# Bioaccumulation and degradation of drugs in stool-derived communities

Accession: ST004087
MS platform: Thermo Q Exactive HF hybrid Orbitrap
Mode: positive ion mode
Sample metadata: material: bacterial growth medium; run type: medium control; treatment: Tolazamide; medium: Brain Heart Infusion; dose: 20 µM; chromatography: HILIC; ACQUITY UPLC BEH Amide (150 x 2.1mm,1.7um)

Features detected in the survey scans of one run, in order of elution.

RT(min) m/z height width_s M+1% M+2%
0.34 144.9821 2.7e8 1 4 45
0.34 214.0897 1.3e8 1 10 4
0.34 287.8889 3.8e7 2 6 8
0.34 113.9639 3.3e7 2 2 2
0.34 103.9559 2.2e7 1 - -
0.34 121.9663 1.9e7 1 - -
0.34 111.0919 1.5e7 1 6 -
0.34 114.0915 1.1e7 1 7 -
0.34 105.9540 1.0e7 1 - -
0.34 123.9645 8.3e6 1 - -
0.34 139.9633 6.9e6 2 - -
0.34 210.1965 5.4e6 1 - -
0.34 159.9692 2.7e7 2 - -
0.34 328.9155 2.3e7 3 12 11
0.34 305.8995 1.3e7 2 7 -
0.34 359.8187 5.7e6 2 9 -
0.35 163.1329 1.1e7 4 9 -
0.35 186.9810 7.1e6 6 4 16
0.35 139.9879 5.5e6 6 5 42
0.36 182.9852 1.2e8 7 4 14
0.36 180.9898 7.5e6 7 - -
0.36 589.3971 1.5e7 2 35 10
0.37 102.1280 6.5e6 4 - -
0.38 385.2455 5.7e7 2 21 9
0.38 569.4060 9.8e6 2 40 -
0.38 351.2353 5.1e6 2 - -
0.40 459.2403 6.2e6 2 32 -
0.40 357.1954 5.0e6 2 25 -
0.40 312.1375 1.6e9 2 15 4
0.40 334.1197 7.2e7 2 17 4
0.40 623.2683 6.6e7 2 33 10
0.40 78.0344 1.7e7 2 - -
0.40 412.0625 1.3e7 2 16 -
0.40 350.0935 1.1e7 2 16 -
0.40 645.2502 1.0e7 2 30 -
0.40 431.2092 6.8e6 2 - -
0.40 115.1232 6.6e6 2 - -
0.40 453.0891 5.9e6 2 - -
0.40 370.1908 4.6e6 3 25 -
0.41 78.0334 1.8e7 2 - -
0.41 390.3215 5.0e6 2 - -
0.42 432.2383 6.9e7 2 25 4
0.42 415.2116 3.0e7 2 26 -
0.42 137.1074 1.8e7 2 - -
0.42 362.2903 6.1e6 2 - -
0.42 199.1127 5.8e6 2 - -
0.42 123.0918 1.8e7 2 8 -
0.43 109.0763 8.5e7 1 - -
0.43 121.0684 2.5e7 2 5 5
0.43 308.1064 1.9e7 1 13 -
0.43 352.0955 1.7e7 2 15 -
0.43 138.9954 1.3e7 7 3 -
0.43 461.2947 1.3e7 1 26 -
0.43 105.0371 8.4e6 1 7 -
0.43 111.0919 7.4e6 1 - -
0.43 84.0812 6.9e6 2 - -
0.43 154.9903 6.4e6 7 - -
0.43 227.1754 5.6e6 2 - -
0.43 193.1700 5.4e6 1 - -
0.43 211.1442 1.1e8 1 11 -
0.43 197.1285 4.7e7 4 10 -
0.43 110.0203 3.2e7 1 - -
0.43 328.9155 2.5e7 2 12 13
0.43 287.8888 1.5e7 1 7 9
0.43 345.0534 1.0e7 2 15 -
0.43 265.0972 7.9e6 1 15 -
0.43 305.8995 7.2e6 2 - -
0.43 338.0799 6.6e6 6 16 -
0.43 167.1179 6.5e6 2 - -
0.43 180.1019 5.8e6 2 - -
0.44 245.1285 7.6e7 3 15 -
0.44 60.0450 7.4e6 8 - -
0.44 79.0217 7.1e6 2 - -
0.45 156.1020 8.8e6 3 10 -
0.45 144.0478 7.1e6 5 - -
0.45 152.0707 9.5e6 3 9 6
0.46 229.1006 2.1e7 7 11 -
0.46 153.1023 1.3e7 6 10 -
0.46 165.1023 1.1e7 3 9 -
0.47 110.0603 1.4e7 3 - -
0.47 142.0864 1.1e7 7 7 -
0.48 96.0448 6.5e6 6 5 -
0.49 109.0764 6.2e6 2 - -
0.50 79.0217 7.1e6 4 - -
0.51 141.9587 1.2e7 3 - -
0.51 125.0711 5.5e6 8 8 -
0.51 197.0010 4.9e6 2 - -
0.51 241.1548 1.2e7 3 12 -
0.51 132.1020 1.0e7 30 - -
0.52 202.1439 7.4e6 2 10 -
0.53 139.0867 3.4e7 5 - -
0.53 93.0372 1.6e7 3 3 5
0.53 110.0203 1.1e7 5 - -
0.53 195.1130 1.1e7 4 13 -
0.54 79.0217 3.1e7 1 - -
0.54 181.0972 5.5e6 4 10 -
0.54 100.0760 9.1e7 1 6 -
0.54 86.0605 2.5e7 2 4 -
0.54 430.2009 1.3e7 2 19 3
0.54 114.0552 7.7e6 4 6 -
0.54 227.1391 7.6e6 4 11 -
0.55 80.0248 6.3e6 2 - -
0.56 219.9726 5.0e7 2 4 4
0.56 178.9460 1.7e7 3 - -
0.56 261.1234 1.1e7 2 16 -
0.56 128.5138 4.6e6 2 - -
0.57 79.0216 5.3e9 2 - -
0.57 135.4995 6.2e6 2 - -
0.57 126.4942 4.8e6 2 - -
0.57 252.1231 4.7e6 4 - -
0.57 287.1966 4.9e6 3 - -
0.58 81.0174 3.2e8 2 3 -
0.58 178.0896 5.1e6 3 - -
0.59 256.9599 8.0e7 6 - -
0.59 110.0603 3.4e7 6 - -
0.59 63.9982 2.6e7 7 - -
0.59 144.9878 2.6e7 5 - -
0.59 80.0214 5.4e7 4 3 16
0.59 258.9549 6.2e6 6 - -
0.59 254.9646 5.3e6 6 - -
0.60 79.0216 5.6e9 3 3 6
0.60 159.0310 7.6e7 6 - -
0.60 61.0112 2.4e7 5 - -
0.60 158.0346 1.3e7 6 - -
0.60 120.0479 1.1e7 9 - -
0.60 157.0275 6.1e6 6 - -
0.61 80.0210 5.6e7 1 3 16
0.62 101.0034 5.1e6 5 - -
0.62 157.0352 8.4e8 6 4 -
0.63 79.0217 5.2e9 2 - -
0.64 80.0211 4.8e7 5 - -
0.64 124.0758 4.7e6 10 - -
0.65 79.0217 4.8e9 1 3 5
0.65 123.0554 9.9e7 4 7 -
0.65 154.0863 5.3e6 9 - -
0.66 79.0216 4.0e9 2 3 6
0.67 183.1129 6.7e6 7 16 -
0.67 273.9500 5.7e6 4 - -
0.68 261.1234 2.0e7 4 16 -
0.69 79.0216 2.8e9 3 - -
0.69 169.0972 8.1e6 5 8 -
0.70 80.0212 2.0e7 2 - -
0.70 199.1078 7.5e6 4 12 -
0.70 167.0815 5.8e6 3 - -
0.70 126.0551 8.4e6 5 9 -
0.71 218.1387 5.6e6 5 16 -
0.71 155.0816 7.6e6 4 9 -
0.73 102.1280 6.8e6 7 - -
0.73 86.0604 3.3e7 2 4 -
0.73 146.0812 2.6e7 2 7 -
0.73 80.0212 7.9e6 2 - -
0.74 79.0217 8.4e8 2 - -
0.75 193.1700 8.4e6 6 13 -
0.76 80.0250 1.5e7 5 - -
0.78 98.0604 7.5e6 4 7 -
0.78 141.9587 7.3e6 17 - -
0.78 169.0760 4.8e6 4 - -
0.78 79.0216 4.9e8 4 - -
0.78 182.1288 6.3e6 8 11 -
0.79 179.1543 1.4e7 6 11 -
0.80 182.9852 2.6e7 16 5 13
0.80 314.2074 1.2e7 5 14 2
0.80 140.0706 9.9e6 8 - -
0.81 110.0203 5.1e6 17 - -
0.82 213.1386 8.0e6 6 15 18
0.84 165.1387 2.4e7 6 10 -
0.84 191.1543 8.4e6 5 14 -
0.84 293.1133 7.2e6 4 - -
0.86 199.1230 1.1e7 6 14 -
0.86 185.0922 6.8e6 5 10 -
0.86 157.0972 6.4e6 5 10 -
0.87 250.1163 7.4e6 5 10 -
0.89 298.0970 9.0e7 6 11 4
0.89 228.1344 6.2e7 6 10 1
0.89 211.1078 1.2e7 6 10 -
0.90 151.1231 3.9e7 6 10 -
0.90 132.1020 9.3e6 6 - -
0.90 213.1234 6.7e6 10 9 -
0.92 79.0217 1.4e8 5 2 5
0.93 185.1074 9.9e6 6 12 -
0.94 243.1341 9.0e6 5 12 -
0.94 262.1188 5.9e6 7 17 -
0.95 61.0402 5.3e6 5 - -
0.97 186.0762 6.4e6 6 10 -
0.97 183.0916 5.5e6 5 - -
0.98 220.1180 5.8e7 4 10 1
0.99 124.0395 6.0e6 2 - -
1.00 225.1234 1.3e7 10 12 -
1.01 242.1500 7.0e7 10 9 -
1.01 264.1320 1.2e7 8 14 2
1.01 81.0175 5.7e6 4 - -
1.01 79.0217 1.1e8 2 - -
1.01 199.1078 3.7e7 7 10 -
1.03 411.2604 2.6e7 9 21 3
1.03 86.0968 6.2e6 3 - -
1.03 255.0064 5.3e6 6 8 11
1.03 79.0217 8.0e7 2 - -
1.04 132.1020 2.1e7 9 6 -
1.04 175.1078 1.3e7 5 7 2
1.04 185.0922 1.2e7 7 9 -
1.04 276.1344 7.1e6 8 17 -
1.06 214.1187 1.4e7 6 9 -
1.06 330.2025 1.3e7 10 - -
1.07 124.0395 3.8e7 5 6 -
1.07 102.1281 1.1e7 20 - -
1.08 140.0819 8.8e6 6 6 4
1.08 215.1391 5.3e6 9 11 -
1.09 427.2553 8.9e6 10 - -
1.09 246.0908 5.7e6 6 - -
1.10 227.1027 4.6e7 4 11 1
1.10 209.0922 9.5e6 7 10 -
1.11 150.0775 7.9e6 6 - -
1.11 195.1493 6.1e6 9 12 -
1.13 79.0217 7.3e7 3 2 -
1.14 234.0849 4.6e6 6 8 -
1.14 170.0812 2.3e7 7 8 -
1.14 178.1339 1.0e7 6 11 -
1.15 229.1184 5.1e6 7 11 -
1.16 212.1030 6.9e7 6 9 1
1.16 79.0217 6.7e7 2 - -
1.17 171.0764 6.0e6 4 8 -
1.18 195.0765 2.5e7 6 10 -
1.18 226.1187 1.8e7 7 13 -
1.18 184.1081 1.2e7 8 9 -
1.18 181.0972 8.5e6 8 9 -
1.19 123.0918 7.5e6 4 - -
1.20 79.0217 6.1e7 2 - -
1.20 245.0955 6.3e7 8 10 4
1.20 137.1074 3.9e7 8 0 -
1.20 88.1125 6.6e6 29 - -
1.20 282.1197 4.8e6 9 12 -
1.21 149.1074 9.1e6 7 9 -
1.23 79.0217 6.3e7 3 - -
1.24 88.1125 6.3e6 4 - -
1.25 259.1078 5.2e6 9 - -
1.26 102.1280 5.5e6 2 - -
1.27 276.1344 4.4e7 8 15 1
1.27 228.1343 8.8e6 9 9 -
1.29 86.0604 1.0e7 2 5 -
1.29 79.0217 5.2e7 2 - -
1.29 147.0765 1.0e7 4 5 -
1.30 206.1024 1.8e7 7 9 1
1.33 79.0217 4.8e7 2 - -
1.36 123.0918 3.1e7 8 8 -
1.36 124.0871 1.0e7 40 - -
1.36 132.1020 9.3e6 6 - -
1.36 183.1129 8.3e6 12 - -
1.36 167.1180 5.7e6 8 10 -
1.36 342.2025 4.8e6 15 18 -
1.40 158.0813 1.5e7 3 - -
1.40 135.0918 7.6e6 7 8 -
1.41 118.0865 7.1e6 27 - -
1.42 227.1026 2.3e7 5 11 -
1.42 427.2553 6.5e6 8 24 -
1.42 234.0849 6.0e6 7 11 -
1.44 88.1125 6.5e6 3 - -
1.44 213.1062 6.9e6 8 - -
1.46 196.1697 1.8e7 118 - -
1.46 124.0871 1.0e7 4 - -
1.46 212.1030 7.1e7 8 - -
1.46 195.0765 5.1e6 8 12 -
1.48 158.0812 3.3e7 7 8 -
1.54 79.0217 4.0e7 4 - -
1.54 88.1125 1.3e7 4 - -
1.54 124.0871 1.2e7 4 - -
1.55 184.0638 3.6e7 7 5 4
1.56 245.0955 3.9e7 7 10 4
1.56 88.1125 1.6e7 3 6 -
1.56 124.0871 1.3e7 4 8 -
1.56 105.0702 8.8e6 2 - -
1.57 226.1187 1.4e7 7 11 -
1.58 198.1853 7.9e6 118 - -
1.61 109.0763 2.1e7 7 6 -
1.61 105.0702 2.1e7 3 - -
1.63 328.1868 1.1e7 4 15 3
1.63 153.1023 7.4e6 7 10 -
1.64 136.0618 4.0e8 5 6 -
1.64 137.0589 6.9e6 5 7 -
1.65 243.1340 6.2e7 5 12 1
1.65 122.0966 2.5e7 6 7 -
1.65 378.1885 1.1e7 4 17 2
1.65 485.2609 8.5e6 4 25 5
1.66 105.0702 2.8e7 2 9 -
1.66 109.0763 6.8e6 2 - -
1.67 194.1653 6.9e6 6 - -
1.68 219.0799 1.5e7 4 - -
1.68 186.0874 5.5e6 4 8 7
1.69 272.1003 1.2e7 3 11 -
1.70 60.0449 5.1e6 17 - -
1.70 273.0844 4.7e6 2 11 -
1.70 137.0458 2.0e8 4 5 -
1.70 79.0217 4.4e7 8 - -
1.70 164.0819 3.0e7 4 9 -
1.70 206.1024 1.2e7 5 9 -
1.71 114.0661 6.2e7 2 - -
1.71 404.1426 3.4e7 2 17 2
1.72 269.1013 5.1e6 5 - -
1.73 268.1040 4.7e8 5 11 1
1.73 250.1047 1.1e7 2 8 -
1.73 200.1030 9.5e6 4 7 -
1.73 183.0764 5.7e6 5 10 -
1.73 67.0252 5.3e6 4 - -
1.74 381.1629 5.2e6 4 16 -
1.75 60.0449 6.2e6 16 - -
1.75 83.0608 4.9e6 5 - -
1.76 114.0663 1.5e9 4 0 -
1.76 227.1250 3.6e8 3 9 -
1.76 115.0697 6.4e7 4 1 -
1.76 95.0607 1.8e7 3 6 -
1.76 115.0634 1.5e7 4 5 -
1.76 117.0852 8.9e6 3 - -
1.76 228.1221 6.8e6 3 - -
1.77 172.1193 7.7e6 4 - -
1.77 99.0920 6.4e6 4 7 -
1.77 129.1023 1.5e7 4 6 -
1.78 104.1072 4.9e8 1 - -
1.78 102.1280 1.6e7 15 8 38
1.78 86.0968 1.0e7 4 5 -
1.78 132.1020 8.0e6 35 - -
1.79 214.0896 4.0e7 57 11 -
1.79 84.0812 1.1e7 7 6 -
1.80 167.0928 9.6e6 4 - -
1.80 89.0423 4.7e6 3 - -
1.82 105.1106 1.4e8 3 3 -
1.82 113.1637 1.6e7 4 5 -
1.82 167.1179 4.9e6 5 13 -
1.83 104.1072 2.5e9 4 5 -
1.85 104.1102 2.0e7 5 - -
1.85 139.0866 5.1e6 7 - -
1.86 79.0217 2.6e7 4 - -
1.86 124.0871 1.3e7 12 - -
1.86 102.1281 1.2e7 4 - -
1.87 140.0819 9.0e6 3 7 -
1.87 409.2446 5.4e6 4 25 -
1.88 79.0217 2.8e7 7 3 -
1.88 211.1190 7.4e6 3 9 -
1.89 194.1653 1.9e7 4 11 -
1.89 124.0871 1.3e7 7 7 2
1.89 88.1125 9.3e6 16 - -
1.90 166.0724 1.5e7 2 5 -
1.91 154.0724 1.5e7 3 5 -
1.91 358.2702 8.1e6 4 21 3
1.91 602.2646 5.7e6 7 35 -
1.91 88.0761 5.4e6 3 5 -
1.91 85.1326 2.6e7 1 3 -
1.91 277.1185 1.2e7 3 16 -
1.91 292.1293 1.2e7 3 15 -
1.91 314.1711 8.5e6 4 14 -
1.91 156.1133 6.4e6 2 7 -
1.91 340.1869 5.9e6 6 16 -
1.93 85.1326 4.3e7 3 2 -
1.93 279.1705 1.9e7 3 16 1
1.93 174.1126 8.3e6 3 8 -
1.94 229.1184 7.3e7 4 11 1
1.94 457.2296 1.5e7 3 22 4
1.94 121.0650 8.3e6 3 8 -
1.95 102.1280 6.0e6 8 - -
1.96 316.1293 1.8e7 3 - -
1.96 74.0718 1.4e7 1 - -
1.97 376.2233 1.6e7 5 21 3
1.97 126.0663 5.1e6 1 - -
1.98 255.1704 1.5e7 3 15 1
1.98 183.1129 1.2e7 2 9 -
1.98 209.1285 1.0e7 3 10 -
1.98 79.0217 2.1e7 4 - -
1.98 194.1653 1.6e7 3 11 -
1.98 90.0917 4.9e6 2 - -
1.99 344.2545 1.3e7 4 16 2
1.99 211.1442 7.4e6 4 13 -
2.00 251.1502 2.6e8 3 13 1
2.00 130.0976 2.3e8 3 6 -
2.00 112.0872 2.5e7 3 5 -
2.00 70.0656 2.2e7 3 4 -
2.00 289.1546 7.8e6 3 16 -
2.01 496.2768 3.7e7 3 29 5
2.01 127.1231 1.5e7 3 8 -
2.01 84.0812 7.1e6 2 - -
2.03 308.1717 1.9e7 2 13 2
2.03 112.0508 4.8e7 2 4 -
2.03 74.0605 2.6e7 2 5 -
2.03 180.1495 7.0e6 2 10 -
2.03 356.2292 5.7e6 2 16 -
2.04 245.1860 1.5e8 3 13 1
2.04 473.2762 3.0e7 3 28 4
2.05 79.0217 2.0e7 3 - -
2.05 342.2388 1.1e7 7 17 2
2.05 74.0605 3.2e7 2 4 -
2.05 889.4819 1.2e7 5 55 14
2.05 317.1344 9.7e6 6 13 2
2.05 318.2176 7.4e6 2 19 -
2.06 285.1347 2.2e7 2 16 4
2.06 265.1547 7.8e6 3 17 -
2.07 237.1346 8.4e6 3 12 -
2.07 79.0216 2.1e7 5 - -
2.08 308.1718 1.3e7 2 15 -
2.09 269.1067 1.5e7 2 11 4
2.09 242.1135 5.6e6 2 10 -
2.09 636.3392 5.0e6 3 37 10
2.09 279.1704 2.5e7 3 16 1
2.09 261.0904 1.3e7 3 11 4
